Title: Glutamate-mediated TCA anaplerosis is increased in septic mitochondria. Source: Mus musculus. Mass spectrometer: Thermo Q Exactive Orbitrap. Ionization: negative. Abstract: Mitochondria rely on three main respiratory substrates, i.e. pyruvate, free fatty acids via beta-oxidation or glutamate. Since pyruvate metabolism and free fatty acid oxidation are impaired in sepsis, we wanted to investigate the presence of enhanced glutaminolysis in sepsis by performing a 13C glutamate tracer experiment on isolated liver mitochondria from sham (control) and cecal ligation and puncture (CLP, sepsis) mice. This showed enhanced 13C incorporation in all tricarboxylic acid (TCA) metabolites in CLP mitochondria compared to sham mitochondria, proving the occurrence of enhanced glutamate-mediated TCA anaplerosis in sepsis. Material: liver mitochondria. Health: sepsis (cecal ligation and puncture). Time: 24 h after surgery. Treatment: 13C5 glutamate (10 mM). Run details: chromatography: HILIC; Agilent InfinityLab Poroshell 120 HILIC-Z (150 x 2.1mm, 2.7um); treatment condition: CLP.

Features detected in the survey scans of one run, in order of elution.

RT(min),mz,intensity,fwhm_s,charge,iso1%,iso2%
29.77,299.235,4.0e5,8,1,18,16
29.79,325.201,2.6e5,5,1,25,-
29.80,309.175,3.9e6,2,1,31,-
29.80,312.173,1.3e6,4,-,-,-
29.80,555.352,1.0e6,85,-,-,-
29.80,414.303,5.9e5,6,1,28,-
29.80,429.372,2.3e5,8,-,-,-
29.81,221.155,1.8e6,7,1,17,-
29.82,483.314,2.5e5,6,1,30,-
29.82,389.283,2.1e5,5,-,-,-
29.83,617.275,8.4e5,5,1,28,-
29.83,334.207,3.8e5,5,-,-,-
29.84,346.261,4.2e5,8,1,21,-
29.84,349.167,2.0e5,5,-,-,-
29.85,319.229,4.4e5,9,1,21,-
29.86,365.282,2.2e5,8,-,-,-
29.87,210.151,3.9e6,46,-,-,-
29.87,293.213,8.9e5,6,-,-,-
29.87,415.319,3.0e5,10,1,26,-
29.88,425.304,1.2e6,7,1,24,-
29.89,554.348,3.5e6,94,-,-,-
29.89,390.296,4.8e5,15,-,-,-
29.89,542.254,3.5e5,5,1,31,-
29.89,277.185,3.4e5,7,-,-,-
29.90,287.224,3.5e5,11,1,18,-
29.91,323.235,2.8e5,7,1,22,-
29.92,389.292,2.1e6,14,-,-,-
29.92,279.146,2.7e5,7,-,-,-
29.93,279.165,5.7e5,6,1,17,-
29.93,382.207,2.2e5,5,-,-,-
29.94,505.259,1.2e6,8,1,26,-
29.94,278.225,4.5e5,6,1,17,-
29.94,257.156,3.5e5,6,-,-,-
29.94,376.262,3.0e5,24,1,20,-
29.95,359.256,4.0e5,6,1,19,-
29.95,377.232,2.3e5,6,1,25,-
29.96,268.229,6.7e5,6,1,20,-
29.96,328.250,5.0e5,6,1,22,-
29.96,232.172,3.4e5,6,-,-,-
29.96,355.298,2.2e5,15,-,-,-
